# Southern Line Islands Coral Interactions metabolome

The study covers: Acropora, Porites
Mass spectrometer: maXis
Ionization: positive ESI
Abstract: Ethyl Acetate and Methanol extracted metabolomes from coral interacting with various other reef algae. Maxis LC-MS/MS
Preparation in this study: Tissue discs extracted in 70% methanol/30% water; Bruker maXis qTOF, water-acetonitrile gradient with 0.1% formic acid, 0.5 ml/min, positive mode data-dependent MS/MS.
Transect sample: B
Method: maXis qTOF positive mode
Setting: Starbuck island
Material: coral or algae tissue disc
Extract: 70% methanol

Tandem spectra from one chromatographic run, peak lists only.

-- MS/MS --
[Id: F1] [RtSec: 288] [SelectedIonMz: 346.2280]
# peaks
(143.893,35)
(152.115,28)
(158.134,20)
(165.086,24)
(172.135,25)
(174.072,74)
(176.083,21)
(202.062,24)
(230.139,100)
(231.148,48)
(234.939,24)
(237.877,29)
(238.122,23)
(266.904,28)
(269.927,23)
(279.117,21)
(286.204,25)
(287.209,25)

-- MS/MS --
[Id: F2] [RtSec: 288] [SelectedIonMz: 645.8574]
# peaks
(120.930,29)
(147.067,20)
(155.121,28)
(198.120,20)
(217.109,21)
(249.854,27)
(260.020,25)
(280.867,34)
(306.906,55)
(308.904,100)
(310.902,34)
(379.970,33)
(395.004,50)
(395.046,27)
(397.004,96)
(398.012,23)
(414.250,24)
(467.569,23)

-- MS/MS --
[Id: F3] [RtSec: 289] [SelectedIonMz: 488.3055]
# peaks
(131.071,10)
(218.163,11)
(224.153,11)
(236.161,10)
(250.179,10)
(255.200,12)
(263.126,11)
(263.149,11)
(350.930,16)
(352.864,11)
(392.870,13)
(412.284,10)
(413.265,29)
(468.215,11)
(470.289,26)
(471.281,11)
(485.399,14)
(488.299,100)

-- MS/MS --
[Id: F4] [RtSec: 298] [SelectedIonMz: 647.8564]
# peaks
(253.850,19)
(291.115,17)
(306.906,24)
(308.905,80)
(310.900,56)
(379.982,28)
(381.980,23)
(395.008,23)
(397.007,100)
(398.019,19)
(399.007,21)
(428.064,17)
(437.047,18)
(504.256,33)
(510.297,17)
(524.112,18)
(542.876,18)
(645.855,16)

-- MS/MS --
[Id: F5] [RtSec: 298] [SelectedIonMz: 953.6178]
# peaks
(115.897,16)
(207.132,13)
(333.171,16)
(413.283,15)
(430.287,19)
(467.303,16)
(484.358,17)
(488.298,100)
(489.301,29)
(490.266,14)
(490.302,29)
(786.243,19)
(801.395,18)
(802.116,17)
(804.604,23)
(846.709,15)
(880.574,20)
(934.106,17)

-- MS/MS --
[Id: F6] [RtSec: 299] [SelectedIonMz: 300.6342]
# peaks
(123.043,70)
(129.069,80)
(140.153,65)
(151.081,71)
(174.129,61)
(181.076,71)
(188.087,100)
(198.087,71)
(202.144,65)
(221.119,88)
(222.138,85)
(224.893,62)
(226.074,74)
(228.176,87)
(229.905,68)
(234.104,83)
(244.137,77)
(248.131,62)

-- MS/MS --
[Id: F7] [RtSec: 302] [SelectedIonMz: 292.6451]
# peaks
(114.042,35)
(141.151,29)
(152.961,30)
(157.017,33)
(159.120,28)
(162.907,29)
(168.002,33)
(170.016,28)
(173.088,33)
(181.078,30)
(208.978,28)
(218.128,34)
(226.119,28)
(235.123,100)
(244.134,36)
(245.149,29)
(253.141,28)
(256.155,37)

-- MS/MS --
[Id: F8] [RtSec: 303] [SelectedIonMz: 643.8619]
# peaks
(198.122,38)
(251.852,37)
(306.908,100)
(308.908,99)
(320.939,30)
(322.920,28)
(323.964,24)
(325.934,62)
(349.188,30)
(351.210,24)
(376.143,25)
(377.980,34)
(395.011,85)
(396.009,24)
(397.003,82)
(399.007,67)
(462.240,27)
(474.121,24)

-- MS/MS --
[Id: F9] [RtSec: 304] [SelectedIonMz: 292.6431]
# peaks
(98.072,46)
(119.083,32)
(123.038,30)
(123.122,30)
(160.135,33)
(196.131,32)
(202.951,30)
(203.118,38)
(205.146,50)
(212.068,41)
(212.097,33)
(214.139,38)
(223.156,42)
(225.075,40)
(244.133,100)
(253.136,35)
(254.104,33)
(263.133,39)

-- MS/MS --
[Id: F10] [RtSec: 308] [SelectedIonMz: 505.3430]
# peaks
(70.881,45)
(116.977,58)
(147.098,50)
(189.167,47)
(196.164,50)
(211.112,50)
(218.013,49)
(281.941,45)
(292.148,51)
(353.830,59)
(367.127,59)
(368.150,52)
(417.132,49)
(434.081,50)
(454.264,53)
(486.245,91)
(503.276,55)
(503.477,100)

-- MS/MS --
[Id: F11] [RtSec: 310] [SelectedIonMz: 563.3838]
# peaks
(199.007,66)
(216.095,68)
(267.103,58)
(277.185,63)
(296.200,73)
(305.152,69)
(397.808,55)
(427.212,69)
(465.502,58)
(477.281,76)
(492.114,58)
(510.288,61)
(514.821,55)
(526.223,56)
(526.266,52)
(560.236,52)
(561.365,100)
(561.475,68)

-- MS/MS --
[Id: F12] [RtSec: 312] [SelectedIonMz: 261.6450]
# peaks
(105.072,67)
(107.085,98)
(138.129,69)
(145.102,63)
(147.119,55)
(178.089,59)
(181.097,100)
(191.790,63)
(192.082,63)
(194.104,57)
(196.092,72)
(206.122,58)
(213.130,59)
(216.945,60)
(239.179,55)
(244.137,59)
(255.139,65)

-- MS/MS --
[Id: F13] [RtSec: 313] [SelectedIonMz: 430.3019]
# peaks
(173.131,50)
(185.133,43)
(201.126,54)
(209.131,44)
(210.133,64)
(211.151,49)
(213.163,63)
(227.143,100)
(227.176,43)
(229.160,44)
(237.164,51)
(241.189,49)
(249.166,59)
(277.190,48)
(319.242,76)
(337.249,49)
(412.274,50)
(413.293,45)

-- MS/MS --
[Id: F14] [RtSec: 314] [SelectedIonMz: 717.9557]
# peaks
(220.932,29)
(225.087,34)
(276.153,30)
(298.197,31)
(324.115,31)
(387.707,30)
(413.305,31)
(430.293,100)
(431.307,47)
(448.313,42)
(466.319,87)
(468.315,29)
(485.296,35)
(485.794,36)
(504.265,30)
(565.733,39)
(623.932,29)
(699.395,32)

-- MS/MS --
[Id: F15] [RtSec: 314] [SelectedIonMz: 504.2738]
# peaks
(150.075,98)
(162.098,68)
(218.922,87)
(222.117,89)
(235.131,65)
(263.126,82)
(265.107,71)
(337.256,81)
(392.799,71)
(392.933,89)
(409.879,79)
(436.044,68)
(454.256,69)
(460.274,68)
(468.231,69)
(476.324,69)
(486.248,73)
(495.103,100)

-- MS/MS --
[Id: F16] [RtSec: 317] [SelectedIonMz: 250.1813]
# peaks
(53.923,43)
(109.075,42)
(121.031,46)
(127.066,31)
(132.080,36)
(138.017,36)
(143.035,32)
(143.087,41)
(149.058,50)
(172.968,50)
(188.972,38)
(198.931,63)
(205.009,34)
(209.150,33)
(225.016,40)
(230.056,31)
(230.933,100)
(241.111,36)

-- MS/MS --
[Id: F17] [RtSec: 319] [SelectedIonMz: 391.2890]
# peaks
(100.033,40)
(149.024,100)
(167.036,35)
(171.810,42)
(177.046,36)
(180.947,36)
(183.066,35)
(201.086,48)
(236.985,35)
(242.120,39)
(250.995,39)
(287.081,41)
(294.039,37)
(312.214,37)
(320.218,38)
(334.866,41)
(358.981,41)
(389.249,71)

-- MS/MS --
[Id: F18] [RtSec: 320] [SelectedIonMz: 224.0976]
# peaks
(97.970,32)
(104.060,28)
(128.987,31)
(138.968,28)
(140.955,29)
(146.944,28)
(156.034,32)
(156.970,36)
(174.981,45)
(183.070,42)
(190.025,45)
(191.002,100)
(192.002,36)
(192.176,27)
(201.864,34)
(203.011,36)
(209.011,54)
(213.104,28)

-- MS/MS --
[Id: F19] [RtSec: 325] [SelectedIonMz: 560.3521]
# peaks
(104.105,100)
(117.090,85)
(119.088,95)
(132.107,92)
(133.104,83)
(186.081,86)
(203.042,73)
(250.174,68)
(277.106,71)
(313.204,75)
(376.927,73)
(434.952,97)
(445.089,81)
(457.962,71)
(498.501,75)
(532.276,76)
(540.213,71)
(545.955,75)

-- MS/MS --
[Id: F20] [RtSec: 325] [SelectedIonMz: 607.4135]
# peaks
(104.111,79)
(123.040,100)
(236.106,77)
(250.185,96)
(275.158,74)
(297.101,83)
(305.145,75)
(307.109,79)
(381.202,77)
(397.848,77)
(404.137,75)
(412.393,75)
(431.910,75)
(434.973,77)
(500.859,81)
(501.942,83)
(522.026,81)
(604.448,79)

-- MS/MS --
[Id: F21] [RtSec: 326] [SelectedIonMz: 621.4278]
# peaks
(165.022,67)
(166.090,65)
(221.136,71)
(250.182,61)
(251.181,64)
(289.092,65)
(393.162,64)
(393.189,71)
(418.822,67)
(423.284,100)
(426.978,71)
(427.854,92)
(437.192,73)
(486.461,65)
(500.004,61)
(533.333,79)
(534.275,70)
(619.391,77)

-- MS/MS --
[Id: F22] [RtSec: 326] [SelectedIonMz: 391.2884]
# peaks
(149.023,100)
(164.924,25)
(188.994,28)
(216.877,24)
(229.152,26)
(244.906,27)
(251.127,32)
(257.105,26)
(266.160,27)
(277.146,30)
(279.131,23)
(293.892,33)
(294.831,24)
(309.090,26)
(319.911,32)
(322.880,25)
(346.397,25)
(389.252,33)

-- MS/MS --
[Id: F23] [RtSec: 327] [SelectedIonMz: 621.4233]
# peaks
(173.130,26)
(232.878,29)
(250.176,24)
(266.222,37)
(277.199,33)
(349.865,22)
(359.260,25)
(371.055,31)
(397.241,32)
(404.034,34)
(405.219,30)
(410.839,24)
(429.870,23)
(437.172,29)
(440.766,23)
(460.325,29)
(618.366,28)
(621.424,100)

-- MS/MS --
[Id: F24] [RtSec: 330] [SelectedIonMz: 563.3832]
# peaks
(115.020,40)
(153.814,36)
(164.915,27)
(221.142,43)
(228.998,39)
(237.119,27)
(293.169,29)
(298.358,32)
(307.241,32)
(335.923,35)
(384.886,30)
(435.832,44)
(465.571,38)
(468.844,37)
(508.509,36)
(515.797,43)
(561.359,47)
(563.381,100)

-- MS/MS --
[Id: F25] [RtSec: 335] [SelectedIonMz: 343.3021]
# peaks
(109.100,9)
(110.102,10)
(123.111,14)
(135.052,10)
(154.053,8)
(184.182,9)
(196.906,12)
(215.026,11)
(220.876,9)
(224.094,11)
(225.039,11)
(240.232,100)
(241.236,11)
(242.194,9)
(247.062,8)
(256.942,9)
(291.988,11)
(295.915,9)

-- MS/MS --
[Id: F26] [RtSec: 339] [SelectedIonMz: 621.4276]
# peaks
(135.052,5)
(242.253,4)
(288.928,5)
(305.156,7)
(309.118,4)
(389.194,7)
(392.787,5)
(414.259,4)
(431.006,6)
(432.817,6)
(437.186,7)
(438.210,7)
(444.048,5)
(477.765,6)
(514.361,6)
(579.229,4)
(607.359,5)
(621.421,100)

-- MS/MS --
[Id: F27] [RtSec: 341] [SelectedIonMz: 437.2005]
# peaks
(115.080,30)
(123.049,30)
(133.102,34)
(152.150,41)
(179.137,33)
(209.093,28)
(225.156,29)
(232.086,38)
(235.168,33)
(261.126,30)
(266.008,34)
(285.871,35)
(286.215,32)
(294.364,31)
(303.113,38)
(320.930,36)
(358.013,30)
(437.194,100)

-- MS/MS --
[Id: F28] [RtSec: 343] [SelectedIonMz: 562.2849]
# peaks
(69.102,8)
(97.101,6)
(185.045,8)
(191.110,7)
(209.116,8)
(265.009,11)
(267.161,9)
(277.278,9)
(283.021,100)
(284.022,7)
(285.031,9)
(302.240,12)
(320.271,7)
(426.036,7)
(446.274,6)
(493.271,7)
(515.231,7)
(559.307,7)

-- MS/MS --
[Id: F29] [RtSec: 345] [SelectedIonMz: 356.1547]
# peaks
(133.102,10)
(154.944,9)
(158.997,18)
(161.068,14)
(163.075,9)
(167.031,10)
(177.006,11)
(194.095,17)
(194.998,9)
(200.064,10)
(228.057,13)
(238.086,9)
(275.037,9)
(275.122,100)
(293.049,19)
(296.133,12)
(311.070,9)
(313.148,11)

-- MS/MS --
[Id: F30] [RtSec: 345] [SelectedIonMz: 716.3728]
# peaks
(98.135,31)
(105.074,23)
(120.084,25)
(121.101,33)
(133.102,25)
(248.250,23)
(259.247,45)
(261.039,100)
(276.269,98)
(277.272,93)
(294.272,48)
(370.952,23)
(409.211,23)
(435.708,24)
(459.168,25)
(526.342,30)
(558.823,25)
(610.748,24)
